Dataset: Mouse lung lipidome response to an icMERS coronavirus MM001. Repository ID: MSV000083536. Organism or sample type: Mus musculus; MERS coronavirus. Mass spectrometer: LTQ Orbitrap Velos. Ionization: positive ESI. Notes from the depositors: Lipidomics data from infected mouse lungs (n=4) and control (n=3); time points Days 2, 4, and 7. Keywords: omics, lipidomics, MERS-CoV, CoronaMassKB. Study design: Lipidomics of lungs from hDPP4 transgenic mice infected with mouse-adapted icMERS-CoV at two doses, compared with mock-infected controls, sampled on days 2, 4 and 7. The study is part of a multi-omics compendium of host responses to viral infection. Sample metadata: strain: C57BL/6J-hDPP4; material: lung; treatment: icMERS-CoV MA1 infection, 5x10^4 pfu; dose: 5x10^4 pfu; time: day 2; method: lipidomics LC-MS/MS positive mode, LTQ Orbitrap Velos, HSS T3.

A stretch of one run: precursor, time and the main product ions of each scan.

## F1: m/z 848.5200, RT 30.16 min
831.718,"16" 830.622,"100" 812.720,"16" 804.668,"12" 712.577,"9" 707.626,"56" 704.557,"13" 694.558,"17" 686.473,"10" 668.484,"9" 663.655,"14" 614.510,"8" 602.500,"10" 589.503,"9" 577.532,"9" 571.601,"20" 563.483,"9" 533.559,"9" 481.361,"9" 479.454,"18" 392.341,"9" 341.321,"33"

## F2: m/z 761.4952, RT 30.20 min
744.559,"6" 743.576,"14" 620.695,"4" 589.620,"100" 185.198,"5" 184.135,"35"

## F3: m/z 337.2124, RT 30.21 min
320.293,"8" 319.326,"100" 301.336,"14" 295.337,"6" 291.324,"12" 281.259,"9" 277.147,"12" 267.314,"6" 263.313,"6" 253.257,"9" 235.271,"6" 225.208,"10" 221.193,"7" 211.161,"8" 207.250,"9" 193.211,"9" 179.225,"8" 169.211,"6" 165.200,"7" 137.098,"9" 123.151,"8" 97.128,"6"

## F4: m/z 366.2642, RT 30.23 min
349.360,"44" 348.356,"100" 331.345,"4" 330.405,"15" 310.379,"41" 308.326,"12" 307.337,"12" 306.271,"8" 296.355,"54" 282.352,"60" 254.245,"60" 240.276,"49" 212.120,"32" 198.193,"22" 170.222,"7"

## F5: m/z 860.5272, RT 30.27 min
843.687,"10" 842.659,"100" 824.656,"30" 810.663,"5" 801.624,"11" 719.626,"11" 708.543,"33" 702.548,"17" 694.518,"62" 675.647,"5" 665.504,"17" 184.135,"9"

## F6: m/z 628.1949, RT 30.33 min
611.477,"64" 610.558,"100" 609.902,"32" 596.219,"15" 593.540,"17" 585.334,"20" 570.623,"18" 568.557,"13" 530.737,"15" 495.535,"17" 487.478,"16" 467.559,"21" 453.432,"41" 439.406,"48" 425.158,"11" 415.283,"26" 392.356,"11" 383.410,"52" 355.218,"43" 342.302,"30" 341.319,"60" 210.140,"49"

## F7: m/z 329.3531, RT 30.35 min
311.347,"76" 301.795,"7" 301.031,"7" 287.244,"6" 284.331,"100" 283.277,"6" 273.313,"15" 271.301,"8" 269.303,"20" 268.334,"18" 253.114,"42" 251.166,"22" 245.264,"6" 239.250,"6" 217.218,"9" 205.238,"5" 197.142,"8" 189.226,"6" 183.138,"6" 175.179,"10" 171.098,"6" 137.080,"10"

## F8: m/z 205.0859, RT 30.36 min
187.112,"83" 164.050,"64" 149.133,"100" 130.131,"69" 113.890,"63" 92.912,"66"

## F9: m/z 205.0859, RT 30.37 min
187.181,"14" 164.014,"27" 149.860,"7" 149.086,"100" 123.140,"5"

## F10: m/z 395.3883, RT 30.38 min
377.375,"98" 359.370,"83" 351.362,"23" 335.371,"18" 275.246,"17" 235.238,"32" 233.205,"47" 221.217,"16" 207.185,"21" 193.186,"71" 191.142,"45" 179.155,"49" 165.115,"68" 151.118,"100" 139.019,"27" 137.129,"52" 125.084,"45" 123.073,"75" 111.119,"53" 109.084,"92" 97.099,"43" 95.090,"54"

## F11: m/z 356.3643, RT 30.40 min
338.342,"100" 310.347,"6" 296.331,"10" 295.300,"43" 286.009,"5" 268.297,"5"

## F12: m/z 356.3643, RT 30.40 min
339.386,"15" 338.413,"100" 310.373,"10" 295.367,"17"

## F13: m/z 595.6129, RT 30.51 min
578.475,"7" 577.481,"12" 535.461,"6" 298.327,"100"

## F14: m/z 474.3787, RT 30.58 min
457.466,"42" 456.679,"23" 439.445,"100" 418.345,"14" 341.394,"33" 173.115,"15"

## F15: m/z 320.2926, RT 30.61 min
303.326,"43" 302.289,"100" 285.237,"5" 274.303,"11" 265.149,"22" 264.249,"11" 262.281,"7" 260.203,"12" 259.194,"6" 257.163,"7" 249.766,"5" 246.263,"10" 240.147,"5" 231.196,"4" 211.055,"4" 180.075,"9" 175.983,"4" 166.139,"6" 137.138,"5" 136.152,"5" 99.084,"10"

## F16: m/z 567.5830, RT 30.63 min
551.487,"7" 550.532,"59" 549.550,"59" 535.457,"6" 532.588,"6" 531.498,"6" 522.619,"5" 510.435,"5" 509.478,"13" 508.539,"12" 507.427,"33" 504.567,"6" 493.680,"6" 426.384,"4" 284.320,"100" 230.220,"4" 184.084,"15"

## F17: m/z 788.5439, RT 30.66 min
770.647,"100" 711.594,"12" 688.576,"11" 184.104,"57"

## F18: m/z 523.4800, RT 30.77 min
506.452,"100" 505.412,"51" 465.447,"9" 463.430,"6" 267.242,"5" 184.034,"12"

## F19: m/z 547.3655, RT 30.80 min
538.547,"7" 530.473,"42" 529.525,"100" 528.529,"16" 515.602,"8" 512.505,"7" 511.674,"12" 510.923,"4" 503.454,"6" 502.599,"5" 501.605,"4" 491.447,"7" 489.532,"12" 488.394,"24" 487.405,"27" 476.104,"5" 459.382,"7" 341.336,"7" 313.292,"5" 291.278,"5"

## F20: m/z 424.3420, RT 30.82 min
408.268,"5" 407.384,"30" 406.439,"100" 396.439,"4" 392.371,"9" 388.443,"6" 382.411,"4" 378.412,"6" 369.279,"7" 368.342,"4" 366.400,"7" 267.329,"4" 168.116,"9" 167.082,"13" 151.182,"11" 149.140,"6"

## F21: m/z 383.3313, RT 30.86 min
366.346,"6" 365.391,"100" 354.439,"15" 327.242,"6" 323.325,"13" 271.222,"5" 257.198,"10" 253.304,"4" 247.298,"8" 239.236,"4" 228.289,"5"

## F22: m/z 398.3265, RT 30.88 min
380.387,"100" 356.380,"16" 355.377,"33" 338.343,"4" 335.331,"5" 125.059,"5" 123.117,"7" 109.101,"5" 99.080,"8" 97.102,"4" 97.065,"6" 95.049,"5"

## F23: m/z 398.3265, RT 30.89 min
381.380,"100" 363.336,"5"

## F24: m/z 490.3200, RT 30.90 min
434.254,"9" 378.191,"100" 377.188,"37" 322.128,"40" 321.125,"28" 266.067,"6" 265.063,"7"

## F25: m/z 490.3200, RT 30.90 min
473.485,"32" 472.704,"6" 434.384,"100" 433.432,"17" 378.350,"7"

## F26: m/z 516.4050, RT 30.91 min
460.269,"53" 459.266,"8" 404.207,"100" 403.203,"34" 348.144,"15" 347.141,"8"

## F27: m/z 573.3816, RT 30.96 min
460.372,"75" 445.139,"43" 440.345,"92" 353.196,"47" 284.816,"52" 252.276,"46" 221.804,"41" 161.946,"44" 123.119,"50" 119.085,"45" 102.128,"100" 95.085,"51"

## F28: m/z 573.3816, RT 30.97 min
564.378,"16" 557.586,"10" 556.602,"23" 555.420,"100" 540.631,"6" 537.660,"8" 529.597,"6" 528.422,"12" 527.348,"11" 517.495,"5" 515.529,"23" 513.456,"10" 512.612,"6" 495.362,"6" 460.520,"8" 440.439,"14" 439.457,"6" 385.305,"8" 319.314,"7" 299.363,"9" 272.260,"11" 271.180,"11"

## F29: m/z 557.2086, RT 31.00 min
540.143,"100" 538.534,"8" 340.066,"9" 183.188,"10"

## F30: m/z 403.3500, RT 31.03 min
385.387,"81" 384.408,"61" 367.393,"42" 366.415,"36" 347.177,"100" 343.388,"4" 291.129,"5" 272.313,"4" 176.140,"5"

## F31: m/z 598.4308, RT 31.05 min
581.454,"100" 580.496,"33" 563.460,"21" 562.617,"4" 545.448,"88" 538.448,"6" 471.539,"5"

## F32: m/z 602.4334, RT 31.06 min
594.342,"13" 585.546,"45" 584.513,"88" 572.665,"6" 570.659,"8" 567.496,"5" 566.482,"5" 559.658,"6" 556.578,"4" 546.621,"13" 545.586,"5" 544.521,"11" 543.434,"5" 542.538,"5" 539.589,"7" 515.450,"100" 504.553,"8" 461.490,"14" 364.440,"8" 346.242,"5" 341.420,"7" 306.198,"5"

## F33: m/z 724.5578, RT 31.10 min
724.553,"12" 707.589,"12" 706.617,"11" 626.539,"6" 364.229,"6" 227.157,"100" 199.126,"72"

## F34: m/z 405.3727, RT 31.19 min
388.367,"22" 387.375,"100" 377.451,"6" 363.336,"14" 361.425,"5" 349.225,"52" 348.217,"10" 345.182,"12" 321.360,"6" 308.301,"4" 304.224,"4" 303.356,"4" 293.233,"6" 289.251,"4" 279.289,"8" 261.291,"8" 238.146,"4" 235.206,"4" 191.238,"6" 177.217,"5" 151.087,"4" 111.119,"19"

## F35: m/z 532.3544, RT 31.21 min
515.403,"58" 514.475,"100" 500.469,"7" 497.491,"22" 496.551,"7" 490.502,"7" 487.397,"5" 486.524,"4" 483.480,"9" 479.456,"5" 476.326,"61" 475.419,"16" 474.467,"13" 473.514,"10" 472.540,"13" 451.488,"5" 434.175,"5" 420.347,"9" 419.418,"5" 391.406,"13" 389.408,"5" 361.412,"4"

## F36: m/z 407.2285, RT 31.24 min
389.418,"18" 295.102,"100" 182.977,"41"

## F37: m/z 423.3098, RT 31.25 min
405.442,"25" 239.268,"8" 185.163,"7" 167.058,"100" 151.079,"7" 149.074,"51" 139.075,"22" 125.055,"16" 109.108,"5" 107.046,"5"

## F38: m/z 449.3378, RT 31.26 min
432.434,"9" 431.470,"100" 413.496,"6" 393.411,"5" 391.437,"28" 389.371,"9"

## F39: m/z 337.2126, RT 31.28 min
320.346,"40" 319.329,"100" 302.288,"15" 295.343,"4" 281.291,"6" 279.263,"4" 277.221,"8" 253.274,"7" 235.237,"5" 225.207,"4" 221.168,"4" 193.202,"6" 183.036,"5" 179.152,"5" 151.109,"8" 137.151,"7" 123.071,"5" 111.136,"4" 109.147,"6" 97.106,"4"

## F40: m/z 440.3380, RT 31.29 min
423.480,"100" 422.465,"82" 396.448,"10" 395.472,"5" 384.341,"53" 383.321,"9" 382.406,"8" 380.374,"6" 352.416,"5" 347.099,"6" 328.376,"5" 151.187,"7"

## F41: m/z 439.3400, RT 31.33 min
422.477,"11" 421.393,"62" 407.380,"30" 395.406,"32" 383.319,"100" 381.398,"5" 379.291,"9" 365.391,"4" 355.193,"9" 351.417,"5" 346.093,"4" 341.377,"9" 327.237,"10" 317.328,"6" 313.309,"16" 267.294,"8" 239.218,"6" 183.099,"15" 151.097,"40" 141.080,"13" 123.123,"7" 109.096,"6"

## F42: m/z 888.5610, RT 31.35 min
871.725,"7" 870.661,"100" 856.563,"7" 852.645,"26" 829.641,"5" 801.533,"7" 747.630,"5" 746.633,"14" 722.468,"9" 703.635,"16" 688.635,"6" 674.592,"7" 184.043,"6"

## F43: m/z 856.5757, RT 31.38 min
838.664,"100" 820.661,"18" 797.654,"4" 715.610,"9" 671.605,"6" 184.007,"18"

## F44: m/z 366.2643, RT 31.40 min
349.348,"48" 348.398,"100" 337.755,"5" 322.399,"4" 321.374,"8" 308.364,"10" 307.339,"5" 303.340,"4" 291.350,"7" 282.322,"5" 253.309,"4" 226.260,"9"

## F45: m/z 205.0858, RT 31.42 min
195.053,"78" 187.140,"76" 163.970,"100" 149.128,"88" 135.118,"88" 98.033,"97"

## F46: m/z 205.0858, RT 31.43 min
187.032,"11" 163.959,"36" 149.037,"100" 145.165,"12"

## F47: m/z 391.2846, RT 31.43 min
373.428,"10" 279.188,"100" 261.141,"34" 167.118,"21" 149.101,"91" 113.144,"46"

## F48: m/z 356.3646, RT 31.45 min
348.280,"7" 339.407,"100" 329.232,"5" 321.395,"4" 301.349,"6" 299.200,"4" 298.323,"11" 297.273,"21" 296.358,"20" 294.775,"7" 283.287,"8" 282.312,"21" 279.336,"5" 272.312,"4" 267.211,"6" 244.257,"7" 212.178,"4" 177.148,"5" 170.220,"16" 154.203,"6" 99.053,"5" 90.084,"51"

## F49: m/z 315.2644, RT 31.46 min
297.306,"5" 187.190,"4" 186.186,"30" 171.146,"100" 140.103,"22" 124.114,"9"

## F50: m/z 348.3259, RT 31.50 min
331.405,"89" 330.381,"100" 293.276,"13" 292.245,"28" 290.290,"16" 280.348,"5" 273.804,"8" 263.329,"15" 261.315,"6" 253.314,"7" 250.278,"7" 230.227,"8" 224.252,"6" 205.227,"8" 167.202,"7" 124.162,"6" 123.162,"8" 112.113,"8" 99.096,"7"

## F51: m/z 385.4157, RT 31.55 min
367.337,"12" 324.326,"5" 217.122,"100" 189.091,"25" 188.083,"6" 109.065,"8" 97.065,"8"

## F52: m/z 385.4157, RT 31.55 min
368.448,"9" 367.423,"56" 329.294,"6" 255.281,"4" 218.265,"6" 217.231,"100" 189.166,"12"

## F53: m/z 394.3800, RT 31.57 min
377.369,"64" 376.427,"100" 362.446,"6" 339.298,"4" 337.398,"7" 335.334,"7" 334.317,"8" 281.317,"6" 150.122,"4" 138.897,"13"

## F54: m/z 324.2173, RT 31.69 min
307.289,"23" 306.340,"81" 288.252,"4" 282.328,"24" 279.176,"100" 268.298,"9" 266.236,"18" 265.178,"13" 264.306,"13" 263.327,"9" 240.287,"6" 222.181,"11" 212.225,"5" 123.079,"6" 111.021,"5" 97.114,"5"

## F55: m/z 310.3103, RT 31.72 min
293.314,"100" 292.276,"59" 278.316,"4" 275.311,"55" 254.317,"14" 250.090,"12" 226.260,"15" 213.211,"5" 212.206,"10" 179.181,"5" 142.136,"5"

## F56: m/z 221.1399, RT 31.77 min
204.242,"6" 203.184,"100" 161.153,"19" 147.195,"11" 137.168,"8" 118.158,"51"

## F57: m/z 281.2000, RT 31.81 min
264.242,"10" 263.224,"79" 245.203,"13" 239.191,"5" 235.195,"8" 223.136,"4" 221.072,"12" 207.101,"100" 206.074,"51" 205.057,"29" 169.034,"16" 168.055,"8" 151.070,"21" 150.072,"8" 149.151,"10"

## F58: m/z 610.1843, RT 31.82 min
418.996,"7" 415.037,"10" 400.985,"12" 355.070,"100" 344.977,"4" 299.062,"19" 285.010,"29" 283.264,"5" 281.051,"15" 239.095,"14" 221.084,"28" 184.073,"5" 167.055,"4" 149.045,"16"

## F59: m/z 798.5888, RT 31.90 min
798.593,"22" 781.569,"7" 780.724,"100" 762.691,"24" 755.724,"5" 739.653,"9" 698.533,"4" 657.644,"67" 639.676,"12" 613.753,"6" 558.446,"4" 514.327,"6" 466.483,"5" 435.270,"17" 417.452,"7" 407.459,"15" 399.285,"6" 392.304,"6" 364.396,"5" 327.274,"39" 313.327,"7" 184.111,"8"

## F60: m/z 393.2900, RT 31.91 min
376.397,"4" 375.408,"18" 281.247,"100" 280.286,"65" 263.213,"20" 262.308,"15" 261.137,"9" 169.092,"10" 168.079,"16" 167.059,"14" 151.034,"39" 150.031,"72" 149.048,"70" 114.151,"23" 113.110,"36"
